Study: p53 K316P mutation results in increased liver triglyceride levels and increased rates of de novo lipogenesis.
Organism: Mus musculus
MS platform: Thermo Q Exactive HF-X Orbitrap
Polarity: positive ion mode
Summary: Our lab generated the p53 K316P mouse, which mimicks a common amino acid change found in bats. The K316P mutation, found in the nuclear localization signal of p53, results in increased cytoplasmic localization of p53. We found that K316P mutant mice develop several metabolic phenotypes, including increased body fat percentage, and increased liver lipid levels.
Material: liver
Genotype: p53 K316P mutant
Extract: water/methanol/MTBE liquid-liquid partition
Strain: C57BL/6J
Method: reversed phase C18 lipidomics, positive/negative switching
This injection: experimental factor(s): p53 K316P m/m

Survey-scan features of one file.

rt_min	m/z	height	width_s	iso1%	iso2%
13.87	977.7553	1.1e7	7	68	-
13.87	1755.4487	9.8e6	13	69	-
13.87	629.5480	9.5e6	7	42	-
13.87	1497.0549	7.4e6	8	-	-
13.87	960.8015	6.8e6	11	-	-
13.87	963.8144	6.6e6	8	-	-
13.87	1469.0242	3.9e6	5	-	-
13.87	279.0936	3.1e6	9	-	-
13.89	863.7084	2.6e7	8	58	-
13.89	806.7229	2.0e7	8	65	-
13.89	955.8543	1.7e7	16	-	-
13.89	1449.9796	1.5e7	8	84	-
13.89	890.7799	1.3e7	9	61	-
13.89	916.7944	1.1e7	9	48	-
13.89	559.4726	1.0e7	8	44	-
13.89	1401.9831	7.5e6	8	-	-
13.89	918.8071	7.4e6	5	-	-
13.89	1780.4633	7.3e6	19	126	-
13.89	780.7095	5.5e6	5	-	-
13.89	1738.4934	4.3e6	7	-	-
13.91	585.4878	2.8e7	5	35	-
13.91	841.7284	2.1e7	7	61	-
13.91	889.7237	2.1e7	5	71	-
13.91	867.7425	1.7e7	7	-	-
13.91	677.5492	1.4e7	9	-	-
13.91	1024.8305	1.1e7	9	85	-
13.91	969.7274	9.8e6	5	-	-
13.91	1018.8781	6.0e6	7	-	-
13.91	1032.8972	4.6e6	7	-	-
13.91	1090.7614	4.5e6	7	-	-
13.94	992.8647	3.2e7	7	73	-
13.94	966.8481	2.9e7	22	-	-
13.94	1006.8807	2.7e7	7	76	-
13.94	563.5021	9.5e6	7	55	-
13.94	964.8331	9.2e6	5	92	-
13.94	613.5197	8.4e6	7	-	-
13.94	1806.4748	7.5e6	8	109	-
13.94	978.8438	6.8e6	11	-	-
13.96	917.6987	3.1e7	11	66	26
13.96	269.2265	1.1e7	7	-	-
13.96	1001.8321	1.0e7	9	-	-
13.96	1801.5184	9.9e6	5	123	-
13.96	939.8191	8.2e6	5	-	-
13.96	287.2370	7.5e6	7	-	-
13.96	982.8696	6.0e6	15	-	-
13.96	641.5139	3.7e6	8	-	-
13.98	979.7711	9.5e6	7	88	-
14.00	495.4413	2.6e7	5	-	-
14.00	957.7916	1.6e7	9	91	-
14.00	803.7120	1.1e7	5	-	-
14.00	678.5529	6.8e6	9	-	-
14.03	1649.4629	3.0e7	5	74	56
14.03	768.7084	2.7e7	5	-	-
14.03	916.8324	1.9e7	9	68	-
14.03	930.8467	1.6e7	5	-	-
14.03	867.6840	1.3e7	11	-	-
14.03	311.2579	1.0e7	7	-	-
14.03	812.7248	7.1e6	8	-	-
14.03	1706.4472	7.0e6	15	-	-
14.05	319.2632	5.9e6	12	-	-
14.07	863.7500	2.4e7	10	60	-
14.07	956.8658	2.1e7	19	66	-
14.07	263.2371	1.3e7	14	-	-
14.07	617.5128	8.3e6	7	-	-
14.09	943.8519	2.3e7	15	-	-
14.09	337.2738	1.4e7	8	-	-
14.09	1733.4630	9.3e6	12	-	-
14.09	261.2214	5.2e6	8	-	-
14.12	1779.5349	1.7e7	12	118	-
14.12	914.8281	8.8e6	5	-	-
14.16	942.8508	2.9e7	16	-	-
14.16	893.6997	2.5e7	18	58	-
14.16	571.4725	5.1e6	11	-	-
14.18	1499.4131	2.7e7	5	96	83
14.18	1000.8334	2.2e7	15	68	-
14.18	1498.4119	1.4e7	8	-	-
14.18	953.7586	1.4e7	9	-	-
14.18	901.7241	1.3e7	5	75	-
14.18	1758.4789	7.8e6	7	103	-
14.18	944.7195	7.7e6	5	-	-
14.21	808.7398	2.6e7	5	55	-
14.21	535.4725	1.4e7	7	-	-
14.21	714.6194	1.4e7	7	-	-
14.21	536.4762	8.4e6	5	-	-
14.21	845.7465	7.1e6	8	-	-
14.21	1741.5212	6.0e6	7	-	-
14.21	946.7851	5.9e6	8	-	-
14.21	1026.8454	5.7e6	5	-	-
14.21	495.4408	5.3e6	10	-	-
14.23	891.7402	3.1e7	7	64	25
14.23	615.5349	3.1e7	8	39	-
14.23	242.2842	2.6e7	16	27	-
14.23	537.4880	2.5e7	7	39	-
14.23	843.7449	1.4e7	5	-	-
14.23	892.7960	1.1e7	8	65	-
14.23	679.5653	1.0e7	9	-	-
14.23	971.7459	7.4e6	7	-	-
14.23	931.8511	6.6e6	5	-	-
14.25	945.7291	3.3e7	7	51	20
14.25	869.7606	2.7e7	8	-	-
14.25	994.8793	2.7e7	8	78	22
14.25	1008.8963	2.1e7	8	85	-
14.25	1051.9148	1.7e7	5	-	-
14.25	613.5197	1.4e7	7	40	-
14.25	981.7902	1.2e7	8	73	33
14.25	368.4253	8.7e6	12	-	-
14.25	1832.5749	8.3e6	5	-	-
14.25	1768.5404	7.2e6	5	-	-
14.25	1810.5101	6.3e6	5	-	-
14.27	919.7167	3.2e7	11	66	-
14.27	968.8659	3.1e7	12	72	-
14.27	982.8816	2.4e7	16	61	-
14.27	1805.5503	1.5e7	11	100	73
14.27	1811.5129	1.2e7	5	56	-
14.27	962.8171	1.0e7	12	-	-
14.27	966.8445	7.2e6	7	-	-
14.27	1784.4930	6.9e6	8	129	-
14.27	965.8308	5.9e6	7	-	-
14.30	677.5504	3.3e7	10	44	-
14.30	938.8172	3.1e7	5	57	-
14.30	936.8006	3.0e7	11	64	-
14.30	1002.8476	2.9e7	8	63	-
14.30	959.8070	2.1e7	9	75	-
14.30	1781.5464	1.3e7	16	78	-
14.30	269.2265	8.3e6	5	-	-
14.30	918.8111	8.1e6	8	-	-
14.30	340.2928	5.1e6	9	-	-
14.32	866.8326	7.2e6	7	-	-
14.34	869.6989	1.3e7	18	-	-
14.34	827.7088	1.0e7	19	-	-
14.36	580.5286	2.3e7	9	-	-
14.36	865.7668	2.2e7	8	76	-
14.36	606.5455	2.0e7	9	-	-
14.36	984.8953	1.4e7	20	-	-
14.36	905.8134	9.5e6	11	-	-
14.36	265.2524	6.3e6	5	-	-
14.36	245.2264	5.6e6	13	-	-
14.41	313.2738	1.8e7	12	-	-
14.41	919.8547	1.1e7	16	-	-
14.43	1783.5712	1.5e7	13	102	71
14.43	263.2369	1.1e7	9	-	-
14.47	649.5187	6.3e6	10	-	-
14.50	895.7159	2.8e7	20	65	-
14.50	970.8781	1.5e7	23	84	-
14.50	1710.4792	1.1e7	9	-	-
14.50	1736.4963	1.1e7	17	112	87
14.50	955.7756	9.1e6	5	-	-
14.50	1762.5128	8.7e6	7	143	-
14.50	1712.4882	8.4e6	12	-	-
14.50	623.5037	7.1e6	10	-	-
14.50	870.7039	6.7e6	9	-	-
14.52	1646.4486	1.6e7	5	137	-
14.52	1003.8529	1.1e7	9	-	-
14.52	1719.5402	1.0e7	7	118	85
14.52	1694.5249	9.9e6	7	-	-
14.52	929.7603	8.3e6	7	-	-
14.52	1788.5281	6.2e6	7	129	-
14.52	597.4885	5.6e6	10	-	-
14.54	1079.9470	1.7e7	5	-	-
14.54	985.8977	1.1e7	19	-	-
14.54	1751.5160	1.1e7	5	39	-
14.54	1745.5579	1.1e7	5	120	69
14.54	996.8939	9.8e6	8	63	-
14.54	1010.9115	9.3e6	7	-	-
14.54	894.8626	8.8e6	7	-	-
14.54	1777.5297	6.9e6	5	-	-
14.54	1772.5754	6.6e6	5	102	-
14.54	845.7570	5.7e6	8	-	-
14.54	643.5654	4.2e6	5	-	-
14.57	810.7553	3.3e7	7	55	-
14.57	846.7543	3.2e7	12	-	-
14.57	919.7716	2.6e7	5	78	35
14.57	242.2843	2.6e7	14	20	-
14.57	958.8767	2.5e7	18	87	-
14.57	868.8479	2.1e7	8	79	23
14.57	679.5659	2.1e7	10	65	-
14.57	871.7712	2.0e7	7	-	-
14.57	921.7279	1.8e7	23	71	-
14.57	961.8200	1.6e7	10	80	-
14.57	923.7921	1.4e7	11	-	-
14.57	587.5039	1.3e7	5	-	-
14.57	841.7236	1.3e7	5	-	-
14.57	933.8644	9.4e6	20	-	-
14.57	383.3674	9.0e6	5	-	-
14.57	561.4879	8.3e6	7	-	-
14.57	820.7400	8.1e6	10	67	-
14.57	948.8032	6.6e6	11	-	-
14.57	1726.4980	6.6e6	5	-	-
14.57	964.8324	6.4e6	10	84	-
14.57	663.4546	5.4e6	8	-	-
14.59	1004.8646	3.4e7	10	66	31
14.59	651.5349	2.3e7	11	51	-
14.59	983.8039	1.8e7	7	69	-
14.59	870.7539	1.5e7	11	-	-
14.59	561.5240	1.2e7	5	33	-
14.59	973.7635	7.1e6	5	-	-
14.59	495.4416	6.9e6	7	-	-
14.59	681.5793	6.7e6	7	-	-
14.59	740.6774	6.0e6	8	-	-
14.61	842.8319	2.4e7	5	-	-
